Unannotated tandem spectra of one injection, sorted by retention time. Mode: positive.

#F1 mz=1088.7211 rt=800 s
<peaks>
1071.9120 (0.09)
869.8500 (0.09)
762.4241 (0.16)
760.6170 (0.11)
667.5930 (0.10)
667.1200 (0.43)
666.7280 (1.00)
658.0050 (0.10)
643.4770 (0.13)
574.7400 (0.10)
571.8381 (0.07)
545.0640 (0.12)
463.0911 (0.27)
425.1250 (0.08)
358.6920 (0.08)
282.3420 (0.07)
261.1731 (0.08)
226.9250 (0.07)
</peaks>

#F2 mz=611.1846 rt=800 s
<peaks>
419.9957 (0.17)
418.9955 (0.10)
416.0375 (0.09)
356.0708 (1.00)
355.0702 (0.69)
345.9769 (0.08)
344.9768 (0.08)
300.0624 (0.27)
299.0619 (0.32)
286.0101 (0.39)
285.0098 (0.52)
240.0958 (0.19)
239.0951 (0.38)
222.0851 (0.09)
221.0845 (0.19)
167.0555 (0.20)
149.0449 (0.13)
91.0573 (0.35)
</peaks>

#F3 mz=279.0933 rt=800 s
<peaks>
262.0471 (0.14)
251.0280 (0.85)
233.0740 (0.09)
223.0941 (0.56)
219.0370 (0.43)
215.9011 (0.05)
200.9880 (0.38)
195.1300 (0.14)
176.9040 (0.08)
173.1370 (0.05)
150.9010 (0.06)
148.9990 (1.00)
141.8311 (0.04)
96.8580 (0.05)
90.9890 (0.04)
86.9830 (0.04)
75.0800 (0.05)
</peaks>

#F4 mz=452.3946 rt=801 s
<peaks>
435.6830 (0.07)
435.3450 (0.07)
338.6550 (0.04)
316.9100 (0.04)
273.0920 (0.04)
248.7550 (0.04)
242.8211 (0.05)
239.1660 (1.00)
227.0751 (0.19)
195.0710 (0.05)
177.0410 (0.13)
175.0670 (0.06)
154.9480 (0.04)
145.0170 (0.08)
133.0970 (0.28)
91.0630 (0.03)
89.0930 (0.30)
85.0870 (0.04)
</peaks>

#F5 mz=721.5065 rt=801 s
<peaks>
721.5090 (1.00)
606.5530 (0.58)
490.0760 (0.06)
450.3210 (0.19)
429.0090 (0.07)
271.9440 (0.04)
244.9420 (0.04)
226.9590 (0.05)
173.2030 (0.10)
104.9360 (0.06)
</peaks>

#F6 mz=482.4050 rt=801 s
<peaks>
465.4051 (0.18)
423.6520 (0.03)
346.2161 (0.07)
301.3740 (0.10)
288.9530 (0.04)
283.1071 (1.00)
239.1920 (0.03)
223.0110 (0.04)
195.1740 (0.04)
177.0570 (0.07)
133.1130 (0.28)
125.0990 (0.03)
89.0200 (0.20)
</peaks>

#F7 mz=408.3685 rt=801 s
<peaks>
391.3220 (0.20)
363.9780 (0.12)
363.3031 (0.05)
315.1390 (0.06)
278.9000 (0.05)
257.2560 (0.07)
250.0700 (0.08)
196.1520 (0.06)
195.1411 (1.00)
186.0990 (0.04)
182.9860 (0.26)
151.1030 (0.07)
146.0620 (0.05)
133.0871 (0.20)
105.0620 (0.08)
89.0730 (0.22)
85.0140 (0.05)
</peaks>

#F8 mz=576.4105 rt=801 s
<peaks>
576.4171 (1.00)
560.6821 (0.04)
559.4730 (0.48)
559.1000 (0.05)
541.2850 (0.04)
447.2090 (0.18)
365.0380 (0.09)
327.1260 (0.04)
303.2590 (0.04)
288.8040 (0.03)
277.1470 (0.14)
233.2270 (0.14)
177.1340 (0.13)
167.0861 (0.05)
165.0930 (0.14)
133.1401 (0.30)
130.9140 (0.05)
86.9010 (0.04)
</peaks>

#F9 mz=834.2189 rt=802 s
<peaks>
799.1110 (0.15)
711.2790 (0.10)
622.9990 (0.23)
549.0330 (0.21)
535.9570 (0.10)
534.9640 (1.00)
489.0370 (0.15)
460.9770 (0.28)
418.9011 (0.11)
401.0500 (0.26)
358.9341 (0.12)
355.1820 (0.13)
344.8250 (0.10)
299.0470 (0.21)
239.0470 (0.13)
225.1181 (0.14)
221.1640 (0.39)
149.0030 (0.41)
</peaks>

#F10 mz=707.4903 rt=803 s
<peaks>
707.4830 (1.00)
665.4080 (0.11)
663.8600 (0.03)
663.4140 (0.22)
608.5000 (0.09)
607.5070 (0.13)
607.1950 (0.11)
574.8860 (0.03)
551.4250 (0.15)
504.0881 (0.07)
495.1731 (0.21)
356.0160 (0.05)
294.0850 (0.04)
129.1591 (0.06)
</peaks>

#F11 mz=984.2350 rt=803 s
<peaks>
770.9791 (0.08)
757.0350 (0.10)
683.1480 (0.30)
669.0231 (1.00)
613.0600 (0.09)
595.2220 (0.24)
549.1581 (0.18)
534.9520 (0.18)
433.2370 (0.08)
371.8730 (0.09)
362.8510 (0.09)
359.0480 (0.09)
354.9330 (0.11)
280.9780 (0.11)
239.1641 (0.18)
226.9600 (0.12)
221.0981 (0.26)
166.8281 (0.08)
</peaks>

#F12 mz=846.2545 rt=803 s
<peaks>
517.2700 (0.08)
503.0990 (0.13)
445.3840 (0.09)
445.0681 (0.11)
441.1100 (0.20)
437.9310 (0.07)
428.9790 (0.16)
426.9860 (0.10)
371.1121 (0.57)
367.1400 (0.54)
355.0180 (1.00)
340.9690 (0.09)
298.8311 (0.08)
294.8850 (0.07)
293.0861 (0.19)
285.0510 (0.22)
281.0890 (0.14)
223.0650 (0.22)
</peaks>

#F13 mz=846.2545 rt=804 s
<peaks>
811.3150 (0.48)
801.8250 (0.12)
758.1401 (0.11)
709.7660 (0.33)
589.0280 (0.13)
519.0350 (0.12)
459.0870 (0.15)
445.0580 (0.83)
442.9740 (0.15)
441.0941 (0.24)
429.0730 (0.25)
371.0460 (1.00)
367.1010 (0.86)
355.1111 (0.98)
340.9550 (0.38)
325.0200 (0.11)
293.0730 (0.38)
267.0090 (0.38)
</peaks>

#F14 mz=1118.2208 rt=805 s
<peaks>
907.0160 (0.24)
906.0740 (1.00)
905.1850 (0.39)
817.8480 (0.63)
816.9100 (0.30)
743.9440 (0.38)
730.0161 (0.69)
729.0200 (0.30)
682.9770 (0.16)
670.0060 (0.25)
655.9860 (0.36)
596.0400 (0.64)
594.8550 (0.35)
401.1720 (0.20)
358.8781 (0.25)
239.0000 (0.18)
221.0430 (0.44)
148.8110 (0.16)
</peaks>

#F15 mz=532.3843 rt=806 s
<peaks>
515.9780 (0.31)
515.3990 (1.00)
463.8610 (0.19)
404.3530 (0.28)
403.1551 (0.65)
397.7581 (0.21)
321.2000 (0.42)
297.1610 (0.23)
277.0521 (0.31)
264.9110 (0.17)
252.9980 (0.36)
208.9690 (0.23)
177.0650 (0.38)
175.0261 (0.20)
165.0850 (0.43)
143.0781 (0.21)
133.0810 (0.90)
120.9600 (0.20)
</peaks>

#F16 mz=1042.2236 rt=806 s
<peaks>
919.1800 (0.43)
845.2200 (0.22)
831.0410 (0.68)
757.0031 (0.28)
743.0840 (0.67)
668.9980 (1.00)
654.9500 (0.46)
608.9891 (0.33)
594.9611 (0.17)
535.0450 (0.41)
460.9081 (0.21)
359.0050 (0.20)
355.0031 (0.14)
239.0600 (0.24)
225.1660 (0.12)
221.1270 (0.44)
166.9910 (0.12)
149.0160 (0.52)
</peaks>

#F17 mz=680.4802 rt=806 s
<peaks>
664.3851 (0.05)
663.4870 (1.00)
607.4330 (0.77)
551.3460 (0.64)
495.3210 (0.46)
439.1981 (0.06)
</peaks>

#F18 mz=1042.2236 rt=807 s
<peaks>
919.1149 (0.50)
863.1129 (0.08)
845.0956 (0.34)
831.0441 (1.00)
757.0256 (0.43)
742.9741 (0.55)
697.0608 (0.10)
668.9551 (0.26)
623.0410 (0.20)
608.9881 (0.20)
534.9699 (0.20)
475.0032 (0.08)
355.0698 (0.09)
299.0612 (0.11)
239.0945 (0.36)
221.0841 (0.17)
167.0551 (0.10)
147.1065 (0.08)
</peaks>

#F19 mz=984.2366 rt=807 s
<peaks>
846.1411 (0.29)
845.6440 (0.55)
772.0850 (0.32)
757.9841 (0.73)
757.0170 (0.31)
683.9830 (0.88)
669.8160 (0.80)
668.9160 (0.56)
595.9210 (0.83)
536.9100 (0.29)
535.9140 (0.35)
535.1090 (0.37)
461.9250 (0.47)
238.9620 (0.38)
225.1240 (0.28)
222.0060 (0.52)
221.0621 (1.00)
149.0270 (0.61)
</peaks>

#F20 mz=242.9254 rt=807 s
<peaks>
226.1880 (0.32)
214.9680 (0.17)
201.9140 (0.08)
200.8470 (0.09)
198.1730 (0.09)
183.1531 (0.33)
177.8820 (0.15)
174.9990 (0.16)
156.9200 (0.11)
155.9510 (0.11)
140.9151 (0.13)
133.0700 (0.11)
121.0230 (0.17)
113.8810 (0.11)
111.0570 (0.10)
106.9780 (1.00)
82.9960 (0.11)
</peaks>

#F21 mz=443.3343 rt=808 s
<peaks>
427.2991 (0.83)
326.1840 (0.05)
315.2520 (1.00)
276.8730 (0.05)
269.1841 (0.20)
226.7940 (0.07)
209.1320 (0.08)
205.1300 (0.06)
177.1280 (0.10)
165.0490 (0.06)
146.8981 (0.04)
133.0050 (0.13)
129.0760 (0.05)
111.0520 (0.13)
90.9530 (0.05)
89.0520 (0.29)
84.9850 (0.05)
71.0410 (0.09)
</peaks>

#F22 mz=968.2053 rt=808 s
<peaks>
837.8410 (0.09)
668.9880 (0.19)
636.5990 (0.09)
563.0660 (0.13)
535.0240 (0.10)
489.2960 (0.09)
474.9620 (0.26)
462.1710 (0.07)
445.1060 (0.13)
424.6660 (0.07)
414.9801 (0.19)
401.0640 (0.17)
371.0691 (0.28)
358.8650 (0.17)
355.0470 (1.00)
285.0681 (0.34)
281.0381 (0.13)
221.1571 (0.09)
</peaks>

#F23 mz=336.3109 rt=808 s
<peaks>
254.9490 (0.05)
200.2050 (0.06)
174.9870 (0.05)
151.0280 (1.00)
133.1041 (0.12)
89.0550 (0.26)
</peaks>

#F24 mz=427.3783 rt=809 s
<peaks>
385.9120 (0.12)
328.6960 (0.11)
296.3551 (0.14)
290.8960 (0.12)
287.3310 (0.07)
252.8820 (0.07)
232.7440 (0.10)
218.0750 (0.06)
203.1120 (1.00)
185.0480 (0.33)
171.0020 (0.07)
149.0060 (0.06)
146.9030 (0.07)
129.0650 (0.09)
110.9010 (0.34)
102.1340 (0.08)
97.0000 (0.16)
70.9820 (0.09)
</peaks>

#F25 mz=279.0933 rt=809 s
<peaks>
251.0310 (0.48)
238.1570 (0.07)
223.1140 (0.63)
219.9840 (0.04)
219.0670 (0.90)
215.0080 (0.04)
205.1611 (0.06)
194.9981 (0.40)
176.7850 (0.04)
165.0900 (0.05)
159.0900 (0.06)
149.0760 (1.00)
108.0430 (0.04)
101.1200 (0.11)
86.9790 (0.06)
73.0120 (0.05)
58.9700 (0.06)
56.8970 (0.08)
</peaks>

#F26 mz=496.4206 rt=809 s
<peaks>
479.2290 (0.26)
454.1110 (0.07)
428.8850 (0.05)
370.7740 (0.09)
283.1300 (1.00)
271.1270 (0.08)
268.9260 (0.04)
257.7140 (0.04)
184.9520 (0.05)
183.2381 (0.05)
177.0610 (0.09)
132.9350 (0.16)
88.8760 (0.19)
</peaks>

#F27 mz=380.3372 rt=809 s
<peaks>
363.2671 (0.25)
334.1481 (0.08)
293.1720 (0.06)
262.2580 (0.08)
244.0700 (0.04)
226.8760 (0.09)
195.0670 (1.00)
133.1320 (0.21)
107.8830 (0.05)
89.0760 (0.43)
83.0130 (0.05)
</peaks>

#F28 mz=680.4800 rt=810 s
<peaks>
664.3560 (0.04)
663.5000 (1.00)
608.4330 (0.03)
607.4460 (0.72)
552.2590 (0.04)
551.4150 (0.53)
495.3890 (0.60)
</peaks>

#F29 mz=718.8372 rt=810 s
<peaks>
604.2970 (0.09)
446.9730 (0.07)
435.7230 (0.11)
431.2370 (0.13)
379.2480 (0.12)
378.6761 (0.23)
362.9850 (0.12)
298.9590 (0.07)
242.9030 (1.00)
226.9711 (0.08)
225.2630 (0.05)
162.9611 (0.09)
146.9470 (0.09)
105.1120 (0.08)
</peaks>

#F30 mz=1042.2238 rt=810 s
<peaks>
919.2070 (0.66)
845.1300 (0.18)
831.0630 (0.73)
757.0310 (0.40)
742.9991 (0.79)
668.9590 (1.00)
654.8950 (0.26)
623.0721 (0.18)
608.8840 (0.57)
548.9510 (0.20)
535.2750 (0.18)
534.9400 (0.31)
475.0991 (0.23)
238.9461 (0.19)
227.1111 (0.20)
225.0321 (0.18)
221.1011 (0.68)
149.0390 (0.26)
</peaks>

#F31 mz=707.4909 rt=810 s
<peaks>
690.5740 (0.50)
664.8700 (0.44)
664.3300 (0.19)
663.3650 (0.98)
662.1890 (0.18)
634.3990 (0.57)
607.4610 (0.21)
607.0570 (0.53)
495.2410 (1.00)
329.2191 (0.64)
</peaks>

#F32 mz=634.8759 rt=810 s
<peaks>
430.7960 (0.19)
362.9590 (0.28)
325.8900 (0.03)
317.7050 (0.03)
294.8300 (0.05)
226.9980 (1.00)
158.9780 (0.21)
91.0631 (0.06)
</peaks>

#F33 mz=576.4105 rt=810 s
<peaks>
559.4010 (1.00)
515.3230 (0.27)
503.3960 (0.23)
475.3830 (0.12)
447.0871 (0.39)
344.9390 (0.11)
305.3250 (0.15)
304.8860 (0.18)
283.2000 (0.12)
277.2990 (0.42)
260.9920 (0.14)
247.2220 (0.10)
226.8130 (0.12)
220.8650 (0.13)
211.2251 (0.23)
191.1950 (0.23)
176.9950 (0.15)
88.9750 (0.71)
</peaks>

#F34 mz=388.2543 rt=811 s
<peaks>
371.8550 (0.07)
371.4210 (0.49)
371.0790 (0.10)
364.7870 (0.05)
265.0210 (0.10)
258.9930 (0.24)
241.9480 (0.05)
241.0480 (0.04)
185.1570 (0.12)
147.0481 (0.46)
133.0451 (0.51)
129.0770 (1.00)
111.0111 (0.33)
</peaks>

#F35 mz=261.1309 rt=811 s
<peaks>
261.1270 (1.00)
243.2750 (0.11)
217.0290 (0.04)
215.2290 (0.10)
192.9070 (0.04)
178.9140 (0.06)
155.1260 (0.08)
144.9370 (0.03)
113.8800 (0.03)
</peaks>

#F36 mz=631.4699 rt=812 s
<peaks>
623.5071 (0.78)
613.6520 (0.73)
586.5690 (0.45)
571.6290 (1.00)
426.3120 (0.35)
411.0150 (0.38)
391.3520 (0.51)
358.2140 (0.48)
356.2190 (0.68)
288.9310 (0.39)
281.7050 (0.62)
216.8950 (0.64)
</peaks>

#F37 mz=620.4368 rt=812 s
<peaks>
603.6730 (0.22)
603.2590 (0.81)
561.1310 (0.47)
510.3330 (0.21)
491.1530 (0.18)
447.3010 (0.19)
359.4420 (0.18)
348.8760 (0.18)
288.8640 (0.55)
277.3030 (0.28)
221.1720 (0.39)
198.9220 (0.42)
176.9670 (0.75)
133.1740 (1.00)
131.1671 (0.21)
109.0150 (0.19)
90.0120 (0.19)
88.8770 (0.62)
</peaks>

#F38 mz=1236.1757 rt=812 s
<peaks>
1132.9160 (0.15)
1114.6180 (0.21)
1114.2130 (0.79)
1113.8971 (0.46)
1040.1381 (0.42)
1025.9700 (1.00)
1024.9301 (0.23)
953.0140 (0.13)
952.0060 (0.31)
937.7080 (0.24)
850.0030 (0.19)
800.8690 (0.13)
669.9880 (0.22)
668.8281 (0.13)
592.3210 (0.14)
460.8190 (0.22)
284.9660 (0.14)
149.0460 (0.14)
</peaks>

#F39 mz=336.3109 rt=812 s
<peaks>
319.3280 (0.07)
318.9340 (0.08)
290.2020 (0.05)
257.9240 (0.06)
180.2281 (0.06)
173.0740 (0.12)
151.1030 (1.00)
89.0400 (0.13)
70.9810 (0.04)
59.9721 (0.06)
</peaks>

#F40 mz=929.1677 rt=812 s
<peaks>
929.1646 (1.00)
821.8181 (0.08)
768.9423 (0.09)
606.2369 (0.11)
336.2347 (0.09)
314.8970 (0.08)
256.8391 (0.07)
192.8647 (0.08)
186.8531 (0.07)
147.1253 (0.07)
147.1176 (0.13)
147.1101 (0.18)
147.1025 (0.15)
147.0957 (0.08)
110.1050 (0.06)
</peaks>

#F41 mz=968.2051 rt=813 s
<peaks>
845.1481 (0.46)
682.8670 (0.20)
637.0540 (0.30)
595.0530 (0.36)
579.2600 (0.20)
563.1130 (0.37)
475.0260 (0.54)
418.8180 (0.37)
414.9520 (0.91)
400.8470 (0.33)
371.0990 (0.40)
355.0620 (1.00)
345.0580 (0.37)
299.0320 (0.51)
280.9311 (0.21)
223.0551 (0.30)
221.1070 (0.29)
149.0000 (0.47)
</peaks>

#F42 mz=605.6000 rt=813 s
<peaks>
605.5940 (0.14)
265.2280 (0.21)
247.2150 (0.12)
179.2271 (0.09)
163.1371 (0.18)
151.1830 (0.09)
135.1090 (0.62)
124.8821 (0.08)
123.1100 (0.32)
121.0480 (0.39)
111.1441 (0.24)
109.0940 (0.84)
107.1051 (0.25)
96.0201 (0.14)
92.9750 (0.32)
83.0990 (0.93)
80.9770 (1.00)
78.9600 (0.20)
</peaks>

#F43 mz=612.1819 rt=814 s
<peaks>
595.2401 (0.04)
491.2170 (0.05)
357.7951 (0.05)
357.0620 (1.00)
356.1081 (0.33)
355.0890 (0.54)
340.3810 (0.05)
339.1801 (0.05)
300.9821 (0.04)
299.0271 (0.08)
287.0131 (0.11)
284.9980 (0.12)
283.0150 (0.05)
239.1120 (0.06)
223.0300 (0.10)
222.0880 (0.06)
221.0690 (0.16)
149.0331 (0.06)
</peaks>

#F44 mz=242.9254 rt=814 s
<peaks>
226.1630 (0.76)
225.1320 (0.24)
201.0980 (0.16)
199.1641 (0.26)
198.2040 (0.20)
174.9950 (0.24)
173.2060 (0.31)
171.0950 (0.14)
161.1410 (0.19)
159.8840 (0.18)
146.8730 (0.09)
137.8880 (0.15)
106.9790 (1.00)
102.0020 (0.18)
97.0140 (0.24)
68.9691 (0.15)
</peaks>

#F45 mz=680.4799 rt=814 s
<peaks>
664.3630 (0.03)
663.9910 (0.06)
663.5250 (1.00)
663.1270 (0.06)
607.9271 (0.03)
607.4141 (0.75)
606.9150 (0.03)
552.5590 (0.03)
551.3950 (0.66)
495.8730 (0.03)
495.2810 (0.52)
439.2131 (0.09)
</peaks>

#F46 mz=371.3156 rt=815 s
<peaks>
355.1461 (0.08)
308.2740 (0.05)
285.0580 (0.07)
259.0000 (0.08)
147.0271 (0.39)
133.1690 (0.03)
128.9910 (1.00)
111.0810 (0.63)
101.0460 (0.31)
73.0030 (0.05)
71.0640 (0.16)
</peaks>

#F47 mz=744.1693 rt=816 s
<peaks>
711.1510 (0.09)
623.3310 (0.09)
562.9661 (0.11)
549.0041 (0.22)
489.0450 (0.37)
461.2060 (0.25)
418.8820 (0.36)
414.9750 (0.11)
400.8980 (0.36)
354.9970 (1.00)
340.9180 (0.10)
284.9521 (0.11)
268.9751 (0.19)
245.9401 (0.10)
225.0540 (0.16)
220.9650 (0.16)
148.9570 (0.10)
86.9140 (0.12)
</peaks>

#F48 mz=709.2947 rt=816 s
<peaks>
664.4841 (0.91)
608.6710 (0.28)
608.2720 (0.33)
552.3630 (0.52)
495.2241 (0.34)
446.2170 (0.39)
430.0990 (0.33)
428.9810 (0.33)
372.1500 (1.00)
371.0870 (0.65)
358.9290 (0.31)
356.1200 (0.79)
355.0270 (0.85)
299.0870 (0.36)
286.0730 (0.31)
284.8960 (0.34)
223.9281 (0.29)
223.0321 (0.46)
</peaks>

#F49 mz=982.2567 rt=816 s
<peaks>
638.1510 (0.21)
563.1480 (0.19)
474.9290 (0.16)
461.4630 (0.13)
460.9670 (0.20)
372.1300 (0.13)
356.0950 (0.52)
355.1280 (1.00)
300.1161 (0.20)
297.0480 (0.14)
285.8430 (0.18)
285.0551 (0.27)
282.0180 (0.12)
281.1320 (0.38)
225.1070 (0.25)
223.1951 (0.20)
221.0231 (0.12)
148.9640 (0.24)
</peaks>

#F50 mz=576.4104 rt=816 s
<peaks>
559.3960 (1.00)
532.4740 (0.08)
516.1230 (0.06)
458.8160 (0.08)
447.3540 (0.24)
403.4700 (0.08)
304.1460 (0.07)
277.2060 (0.18)
247.3040 (0.09)
237.0990 (0.07)
233.2310 (0.19)
221.0830 (0.09)
209.0851 (0.20)
177.0210 (0.36)
166.9320 (0.09)
165.2050 (0.06)
133.0810 (0.74)
131.0120 (0.06)
</peaks>

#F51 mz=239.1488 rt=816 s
<peaks>
206.9440 (0.05)
181.0500 (0.06)
176.8900 (0.24)
163.0150 (0.08)
151.0600 (0.05)
133.1500 (0.10)
111.0470 (0.09)
89.0910 (1.00)
80.9890 (0.06)
72.9990 (0.04)
</peaks>

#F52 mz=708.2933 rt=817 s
<peaks>
664.4760 (0.09)
663.5491 (0.52)
608.3860 (0.07)
607.4070 (0.31)
551.3110 (0.27)
495.1440 (0.10)
445.1861 (0.25)
429.0680 (0.29)
371.0830 (0.79)
359.0320 (0.21)
355.0180 (1.00)
341.0441 (0.10)
321.2150 (0.07)
299.0431 (0.20)
297.0851 (0.15)
285.0260 (0.21)
281.0060 (0.19)
223.0020 (0.25)
</peaks>

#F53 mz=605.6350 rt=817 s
<peaks>
247.2630 (0.09)
165.0720 (0.06)
163.1160 (0.06)
149.0581 (0.11)
135.1690 (0.25)
123.1510 (0.31)
121.1430 (0.29)
111.0940 (0.25)
110.1290 (0.06)
107.0900 (0.15)
97.0691 (0.55)
95.0891 (1.00)
93.0940 (0.19)
85.0500 (0.29)
84.0181 (0.08)
83.0780 (0.57)
81.0400 (0.58)
79.0940 (0.08)
</peaks>

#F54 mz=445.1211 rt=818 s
<peaks>
358.9270 (0.14)
354.9460 (0.03)
341.9760 (0.03)
341.0300 (0.43)
324.8661 (0.35)
280.9990 (0.04)
267.1260 (0.05)
225.1441 (0.08)
223.0851 (0.03)
207.1810 (0.05)
148.9541 (0.50)
147.0031 (0.19)
90.9950 (0.07)
73.0261 (1.00)
</peaks>

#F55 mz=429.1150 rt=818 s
<peaks>
359.2191 (0.11)
358.8490 (0.03)
341.7590 (0.05)
341.1540 (0.70)
340.7260 (0.04)
339.3300 (0.03)
326.0951 (0.09)
324.8700 (0.29)
225.9440 (0.04)
209.0920 (0.03)
166.8790 (0.03)
150.0690 (0.04)
149.0860 (0.40)
147.0390 (0.50)
91.0291 (0.11)
74.0170 (0.07)
73.0141 (1.00)
</peaks>

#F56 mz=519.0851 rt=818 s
<peaks>
399.8900 (0.10)
363.2030 (0.08)
345.0480 (0.18)
341.0291 (1.00)
326.9940 (0.30)
326.6580 (0.07)
325.2361 (0.08)
301.3530 (0.07)
298.9131 (0.27)
282.1720 (0.20)
281.2030 (0.44)
280.8470 (0.17)
247.0920 (0.06)
224.9660 (0.08)
221.0120 (0.23)
149.0500 (0.55)
146.9470 (0.06)
73.0390 (0.36)
</peaks>

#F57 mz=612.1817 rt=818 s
<peaks>
595.3680 (0.08)
577.5491 (0.07)
576.5790 (0.10)
490.9970 (0.05)
417.0510 (0.10)
357.0480 (1.00)
356.1250 (0.23)
355.0660 (0.49)
337.2131 (0.07)
314.3201 (0.05)
313.2530 (0.05)
300.8720 (0.05)
299.1110 (0.07)
287.0660 (0.08)
285.0290 (0.08)
239.9761 (0.05)
222.9940 (0.11)
221.1320 (0.16)
</peaks>

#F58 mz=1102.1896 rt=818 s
<peaks>
980.0900 (0.83)
979.6851 (0.26)
892.1061 (1.00)
817.9390 (0.26)
804.1490 (0.43)
802.9480 (0.30)
758.0390 (0.29)
730.1700 (0.49)
715.1670 (0.44)
668.9190 (0.19)
655.9250 (0.17)
595.3180 (0.20)
460.9450 (0.21)
459.9550 (0.18)
282.0660 (0.25)
225.1260 (0.24)
222.0530 (0.22)
221.0870 (0.90)
</peaks>

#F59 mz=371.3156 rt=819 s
<peaks>
354.8720 (0.05)
286.3270 (0.04)
241.0210 (0.03)
218.9970 (0.03)
147.0681 (0.49)
129.0311 (1.00)
111.0120 (0.55)
101.0710 (0.23)
91.1130 (0.04)
71.0341 (0.09)
</peaks>

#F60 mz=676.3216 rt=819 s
<peaks>
635.1541 (0.04)
516.3160 (0.03)
445.4081 (0.08)
445.0001 (0.13)
429.0600 (0.29)
371.1601 (0.87)
359.3620 (0.09)
359.0470 (0.12)
355.0510 (1.00)
341.2830 (0.04)
298.9700 (0.03)
297.0240 (0.11)
291.0120 (0.04)
285.0131 (0.18)
281.0350 (0.12)
232.8900 (0.04)
225.1060 (0.06)
222.9810 (0.21)
</peaks>

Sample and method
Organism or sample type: Komagataella phaffii
Acquired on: Orbitrap ID-X
Sample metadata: material: yeast cells; method: reverse phase, positive mode, MSn (MS3) on Orbitrap ID-X
Title: Komagataella phaffii lipids RP IDX
